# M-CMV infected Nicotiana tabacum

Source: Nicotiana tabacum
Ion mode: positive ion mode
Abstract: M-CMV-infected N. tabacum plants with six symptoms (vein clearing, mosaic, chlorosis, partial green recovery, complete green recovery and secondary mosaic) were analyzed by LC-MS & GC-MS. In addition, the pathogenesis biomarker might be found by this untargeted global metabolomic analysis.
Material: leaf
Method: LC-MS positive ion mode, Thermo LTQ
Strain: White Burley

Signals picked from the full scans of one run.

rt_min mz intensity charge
3.46 443.3 1.3e4 -
3.46 379.3 2.4e4 -
3.47 192.1 4.4e4 -
3.47 214.1 2.1e4 -
3.47 608.5 1.7e4 1
3.48 313.3 2.3e4 -
3.48 80.2 1.2e4 -
3.48 681.7 1.2e4 -
3.48 384.3 1.2e4 -
3.49 378.2 2.3e4 -
3.49 272.2 1.6e4 -
3.49 119.0 1.6e4 -
3.49 246.1 1.2e4 -
3.49 482.3 5.1e4 1
3.49 487.5 4.9e4 1
3.49 232.1 2.4e4 -
3.49 988.0 2.0e4 -
3.49 176.1 1.5e4 -
3.49 675.0 1.5e4 -
3.49 158.2 1.5e4 -
3.49 686.1 1.4e4 -
3.49 383.4 1.4e4 -
3.49 289.2 1.2e4 -
3.49 125.0 1.2e4 -
3.49 441.3 1.1e4 -
3.49 505.4 1.1e4 -
3.50 361.4 2.3e4 -
3.50 347.4 1.8e4 -
3.50 407.3 1.5e4 -
3.50 481.6 1.4e4 -
3.50 506.2 1.3e4 -
3.50 285.2 1.2e4 -
3.50 362.4 1.1e4 -
3.51 538.1 3.2e4 1
3.51 292.3 2.2e4 -
3.51 447.4 1.5e4 -
3.51 446.4 1.5e4 -
3.51 296.1 1.3e4 -
3.51 459.6 1.2e4 -
3.52 668.0 2.1e4 -
3.52 331.5 1.4e4 -
3.52 506.5 1.1e4 -
3.52 507.4 1.1e4 -
3.52 326.2 4.1e4 -
3.52 666.3 2.8e4 -
3.52 331.2 1.7e4 -
3.52 668.9 1.6e4 1
3.52 674.4 1.5e4 -
3.52 325.5 1.5e4 -
3.53 388.3 6.1e4 -
3.54 305.2 3.5e4 -
3.54 327.3 1.9e4 -
3.54 839.4 1.4e4 -
3.54 358.4 2.0e4 -
3.54 355.4 1.5e4 -
3.55 216.3 2.0e4 -
3.55 529.6 1.1e4 -
3.56 344.3 2.9e4 1
3.56 473.4 2.2e4 -
3.56 335.3 2.1e4 -
3.56 306.2 1.8e4 -
3.56 343.3 1.3e4 -
3.56 468.2 1.3e4 -
3.57 475.5 6.2e4 1
3.57 485.4 3.0e4 1
3.57 523.5 1.7e4 -
3.57 320.3 1.6e4 -
3.57 120.1 1.1e4 -
3.57 178.2 3.2e4 -
3.57 480.3 1.8e4 -
3.57 426.7 1.3e4 -
3.58 294.2 1.6e4 -
3.59 166.2 5.8e4 -
3.59 299.2 3.5e4 -
3.59 518.1 3.2e4 -
3.59 449.5 2.6e4 -
3.59 406.1 2.1e4 -
3.59 418.3 1.6e4 -
3.59 453.4 1.6e4 -
3.59 451.5 1.4e4 -
3.59 293.3 1.4e4 -
3.59 691.0 1.2e4 -
3.59 611.2 3.9e4 -
3.59 595.1 3.8e4 -
3.59 596.2 3.8e4 1
3.59 612.2 3.4e4 -
3.59 220.2 3.2e4 -
3.59 518.5 2.9e4 -
3.59 221.2 2.4e4 -
3.59 356.3 1.9e4 -
3.59 338.2 1.9e4 -
3.59 615.2 1.7e4 -
3.59 311.3 1.6e4 -
3.59 240.2 1.5e4 -
3.59 407.2 1.3e4 -
3.59 652.6 1.1e4 -
3.59 657.6 1.1e4 -
3.60 413.3 6.3e4 1
3.60 594.1 4.8e4 -
3.60 337.3 4.6e4 -
3.60 415.4 4.5e4 -
3.60 358.4 4.0e4 -
3.60 611.9 3.9e4 -
3.60 417.4 3.3e4 -
3.60 580.3 3.2e4 -
3.60 416.3 3.0e4 -
3.60 228.0 3.0e4 -
3.60 254.0 2.9e4 -
3.60 332.4 2.8e4 1
3.60 579.2 2.8e4 -
3.60 315.1 2.4e4 -
3.60 552.8 2.4e4 -
3.60 380.2 2.4e4 -
3.60 271.2 2.2e4 -
3.60 451.2 2.1e4 -
3.60 316.1 2.1e4 -
3.60 359.4 1.9e4 -
3.60 363.0 1.7e4 -
3.60 564.5 1.7e4 -
3.60 680.0 1.6e4 -
3.60 676.6 1.5e4 -
3.60 488.3 1.5e4 -
3.60 481.6 1.4e4 -
3.60 598.1 1.4e4 -
3.60 459.3 1.4e4 -
3.60 269.2 1.4e4 -
3.60 565.6 1.3e4 -
3.60 317.3 1.2e4 -
3.60 547.3 1.2e4 -
3.60 604.2 1.2e4 1
3.60 457.2 1.2e4 -
3.60 386.5 1.1e4 -
3.60 848.4 1.1e4 -
3.61 219.1 5.7e4 -
3.61 448.2 4.3e4 -
3.61 165.2 4.2e4 -
3.61 381.4 3.8e4 -
3.61 331.3 3.7e4 -
3.61 517.2 3.2e4 -
3.61 449.1 3.1e4 -
3.61 444.3 2.5e4 -
3.61 569.9 2.1e4 -
3.61 226.2 2.1e4 -
3.61 347.3 2.1e4 -
3.61 592.9 2.0e4 -
3.61 419.3 2.0e4 -
3.61 302.2 1.9e4 -
3.61 286.4 1.9e4 -
3.61 516.4 1.9e4 -
3.61 460.4 1.8e4 -
3.61 348.3 1.8e4 -
3.61 231.1 1.7e4 -
3.61 255.2 1.7e4 -
3.61 724.3 1.6e4 -
3.61 714.5 1.6e4 -
3.61 576.9 1.3e4 -
3.61 533.1 1.3e4 -
3.61 546.3 1.3e4 -
3.61 778.6 1.3e4 -
3.61 711.7 1.2e4 -
3.61 500.3 1.1e4 -
3.61 268.1 1.1e4 -
3.61 690.0 1.1e4 -
3.61 410.1 1.1e4 -
3.61 985.8 1.1e4 -
3.61 556.5 4.1e4 1
3.61 616.2 3.1e4 -
3.61 450.2 2.5e4 -
3.61 534.5 2.4e4 -
3.61 538.4 2.1e4 -
3.61 850.1 1.8e4 -
3.61 227.1 1.8e4 -
3.61 650.6 1.7e4 1
3.61 536.6 1.6e4 -
3.61 292.4 1.6e4 -
3.61 341.4 1.4e4 -
3.61 361.4 1.3e4 -
3.61 376.2 1.2e4 -
3.61 537.5 1.2e4 -
3.62 610.4 5.4e4 -
3.62 405.1 2.9e4 -
3.62 430.7 2.6e4 -
3.62 330.2 2.4e4 -
3.62 578.5 1.7e4 -
3.62 340.4 1.6e4 -
3.62 487.5 1.6e4 -
3.62 535.7 1.4e4 -
3.62 458.7 1.4e4 -
3.62 313.2 1.4e4 -
3.62 522.6 1.3e4 -
3.62 818.4 1.3e4 -
3.62 467.6 1.3e4 -
3.62 681.5 1.2e4 -
3.62 626.6 1.1e4 -
3.63 297.2 1.8e4 -
3.63 140.1 1.7e4 -
3.63 817.4 1.3e4 -
3.63 314.3 1.2e4 -
3.63 357.4 3.3e4 -
3.63 303.5 2.3e4 -
